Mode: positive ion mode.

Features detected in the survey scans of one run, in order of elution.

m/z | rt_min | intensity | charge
686.645 | 14.92 | 1.5e1 | -
552.535 | 14.93 | 4.1e1 | -
496.479 | 14.93 | 4.0e1 | -
562.530 | 14.93 | 3.9e1 | -
622.606 | 14.93 | 3.2e1 | -
676.670 | 14.93 | 2.6e1 | -
579.551 | 14.93 | 2.2e1 | -
595.587 | 14.93 | 1.8e1 | -
454.432 | 14.93 | 1.8e1 | -
143.068 | 14.93 | 1.8e1 | -
114.012 | 14.93 | 1.6e1 | -
513.518 | 14.93 | 1.3e1 | -
313.273 | 14.93 | 7.4e1 | -
592.570 | 14.93 | 4.8e1 | -
157.081 | 14.93 | 2.6e1 | -
115.961 | 14.93 | 2.5e1 | -
640.565 | 14.93 | 1.3e1 | -
140.996 | 14.94 | 5.9e1 | -
478.430 | 14.94 | 1.8e1 | -
313.903 | 14.94 | 1.5e1 | -
620.611 | 14.95 | 4.1e1 | -
650.652 | 14.95 | 3.1e1 | -
616.580 | 14.95 | 2.9e1 | -
576.547 | 14.96 | 3.7e1 | -
636.644 | 14.96 | 3.4e1 | -
508.271 | 14.96 | 2.9e1 | -
580.572 | 14.97 | 5.2e1 | -
534.492 | 14.97 | 5.0e1 | -
494.464 | 14.97 | 5.0e1 | -
498.504 | 14.97 | 3.0e1 | -
185.985 | 14.97 | 1.3e1 | -
506.468 | 14.98 | 5.2e1 | -
145.950 | 14.98 | 4.7e1 | -
618.589 | 14.98 | 4.2e1 | -
523.502 | 14.98 | 2.5e1 | -
642.575 | 14.98 | 2.4e1 | -
449.257 | 14.98 | 1.4e1 | -
157.086 | 14.98 | 3.6e1 | -
518.464 | 14.98 | 3.3e1 | -
593.571 | 14.98 | 2.4e1 | -
